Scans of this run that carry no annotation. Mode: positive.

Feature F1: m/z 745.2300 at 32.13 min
vs [> 60 %]:
727.5878 184.0050
s [25–60 %]:
726.7028 685.4983 647.6028 604.7659
m [5–25 %]:
728.5962 687.3124 621.5555 461.5352

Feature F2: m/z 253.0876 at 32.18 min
vs [> 60 %]:
235.1534 210.9780 194.9716
s [25–60 %]:
217.1901
m [5–25 %]:
207.1719 197.1274 193.1416 177.1373 169.0701
w [≤ 5 %]:
163.1728

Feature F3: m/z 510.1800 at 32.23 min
vs [> 60 %]:
461.1215
m [5–25 %]:
460.3436 239.0163 238.0226 237.0378

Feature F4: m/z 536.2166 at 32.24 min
vs [> 60 %]:
299.0604 281.0499 149.0442
s [25–60 %]:
415.0347
m [5–25 %]:
359.0272 344.9748 341.0162 223.0624 221.0833 167.0546

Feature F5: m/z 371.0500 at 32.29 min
vs [> 60 %]:
328.9946
s [25–60 %]:
355.0751 259.1652
m [5–25 %]:
353.2067 325.3415 311.0469 294.9918 241.0999 195.0574 128.9493

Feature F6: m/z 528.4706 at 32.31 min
vs [> 60 %]:
511.4033 510.4352 483.2918 470.4626 465.3219
s [25–60 %]:
528.4768 447.1851 405.4169
m [5–25 %]:
519.9110 468.2927

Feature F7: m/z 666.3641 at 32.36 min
vs [> 60 %]:
621.3068
s [25–60 %]:
509.1820
m [5–25 %]:
565.2448 453.1200 433.1513 335.1749 279.1129 271.2039
w [≤ 5 %]:
223.0508 215.1418

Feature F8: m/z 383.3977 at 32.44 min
vs [> 60 %]:
365.2665
s [25–60 %]:
366.3507 338.3005 247.2368 103.0888
m [5–25 %]:
337.3137 323.2474 257.1685 253.2668 243.2038

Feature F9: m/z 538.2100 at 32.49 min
vs [> 60 %]:
521.1987
s [25–60 %]:
520.4841 505.1115
m [5–25 %]:
493.4683 461.2643 397.4225 283.0308 281.0722
w [≤ 5 %]:
519.5792 282.1932

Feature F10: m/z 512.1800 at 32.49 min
vs [> 60 %]:
239.0744
s [25–60 %]:
238.0783 237.0778
m [5–25 %]:
241.0708 240.0757
w [≤ 5 %]:
313.0939

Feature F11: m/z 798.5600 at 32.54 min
vs [> 60 %]:
780.5962
m [5–25 %]:
755.6218 739.5800 657.5778 639.6050 613.5894 184.1083
w [≤ 5 %]:
781.6659 762.6498 738.7122

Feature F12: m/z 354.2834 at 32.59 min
vs [> 60 %]:
175.0243 103.0680
s [25–60 %]:
337.2010
m [5–25 %]:
336.2045 267.0002
w [≤ 5 %]:
309.2042

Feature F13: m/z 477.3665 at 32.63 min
vs [> 60 %]:
459.4104
s [25–60 %]:
460.4031 432.4106
m [5–25 %]:
441.4339 435.2551 431.6798 419.1830 417.2562 414.2173 378.1939

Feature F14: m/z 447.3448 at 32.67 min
vs [> 60 %]:
289.0096 141.0262
s [25–60 %]:
431.0229 307.1488
m [5–25 %]:
430.1555 429.3281 148.9852 99.0902
w [≤ 5 %]:
343.0814 195.0732

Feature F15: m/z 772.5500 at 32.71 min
vs [> 60 %]:
183.9961
m [5–25 %]:
755.5876 754.5336 713.4287
w [≤ 5 %]:
729.3496 674.6216 631.6093 589.5851 587.5933 516.3187

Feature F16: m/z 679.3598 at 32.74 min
vs [> 60 %]:
661.6086
s [25–60 %]:
662.5659 619.5583 602.5771 581.4515 318.2088 317.1273 300.1829 299.2302
m [5–25 %]:
494.4064

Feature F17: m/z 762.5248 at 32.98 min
vs [> 60 %]:
577.5687
s [25–60 %]:
621.5701
m [5–25 %]:
744.6875 183.9897
w [≤ 5 %]:
719.7487 481.1828 402.3512 313.3282 198.9187

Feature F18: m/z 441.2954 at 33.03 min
vs [> 60 %]:
423.4583 385.2441 315.1937 283.2776 269.1896
s [25–60 %]:
424.4507 396.4124 381.3322 327.3797 287.1796

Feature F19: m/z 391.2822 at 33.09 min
vs [> 60 %]:
279.1160 148.9553
s [25–60 %]:
113.0814
m [5–25 %]:
373.2743 260.9606 166.9611

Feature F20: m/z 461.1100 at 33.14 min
vs [> 60 %]:
387.1676 341.3026 255.1174 177.0897
s [25–60 %]:
401.1145 314.3041 239.0749 237.0793 100.1119 94.0258

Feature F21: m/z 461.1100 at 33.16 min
vs [> 60 %]:
443.3889
s [25–60 %]:
429.3888
m [5–25 %]:
442.4513 405.3357 401.4229 321.2750 303.2078 289.2453 239.1075 237.0887

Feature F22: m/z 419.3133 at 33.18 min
vs [> 60 %]:
275.0850
s [25–60 %]:
127.0815
m [5–25 %]:
293.1699 289.0963 261.1049 148.9787 141.0921 113.0879 85.1220
w [≤ 5 %]:
307.2321

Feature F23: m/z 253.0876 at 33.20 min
vs [> 60 %]:
235.1902 211.0093 195.0132
s [25–60 %]:
217.2357
m [5–25 %]:
236.1355 207.2402 197.1389 193.0882 177.0998 169.0468

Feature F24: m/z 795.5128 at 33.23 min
vs [> 60 %]:
385.2715 313.2721 184.0723
s [25–60 %]:
612.4683 311.2361
m [5–25 %]:
425.0588 293.2245 283.2404 269.2253 185.0772

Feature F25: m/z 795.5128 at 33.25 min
vs [> 60 %]:
795.5190 777.4889 385.2383
s [25–60 %]:
736.6261 732.4255 313.2334
m [5–25 %]:
737.7383 623.6105 482.3511 311.3687

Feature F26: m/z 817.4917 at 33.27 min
vs [> 60 %]:
433.2307 184.0723
s [25–60 %]:
313.2723
m [5–25 %]:
505.2295 415.2200 407.2535 385.2719 195.0018 185.0759 120.9657

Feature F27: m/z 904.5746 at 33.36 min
vs [> 60 %]:
817.5951 645.5040 599.6472
s [25–60 %]:
887.6482 886.6625 816.6736 783.5760 719.6011 620.2865
m [5–25 %]:
818.6104

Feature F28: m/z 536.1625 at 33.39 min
vs [> 60 %]:
299.0602 281.0497 149.0441
s [25–60 %]:
344.9744
m [5–25 %]:
415.0345 359.0269 341.0160 326.9636 221.0829 167.0545

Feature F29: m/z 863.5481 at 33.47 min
vs [> 60 %]:
207.9967
s [25–60 %]:
198.9732
m [5–25 %]:
776.5222 708.2871 680.5566 678.5452 656.5598 195.0347 184.0724 120.9654

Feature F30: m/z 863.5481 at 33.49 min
vs [> 60 %]:
845.6123 776.6493 678.6453
s [25–60 %]:
827.5493 804.7896 789.4506 765.7139
m [5–25 %]:
803.7832 677.7433 207.9442

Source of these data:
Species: Mus musculus
MS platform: LTQ Orbitrap Velos
Preparation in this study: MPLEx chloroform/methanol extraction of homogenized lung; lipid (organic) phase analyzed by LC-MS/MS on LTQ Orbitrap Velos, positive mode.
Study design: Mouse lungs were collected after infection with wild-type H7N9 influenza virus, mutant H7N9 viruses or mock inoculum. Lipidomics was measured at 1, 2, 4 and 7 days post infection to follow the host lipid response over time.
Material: lung
Method: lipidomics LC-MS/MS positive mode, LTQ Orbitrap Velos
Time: 7 days
Study: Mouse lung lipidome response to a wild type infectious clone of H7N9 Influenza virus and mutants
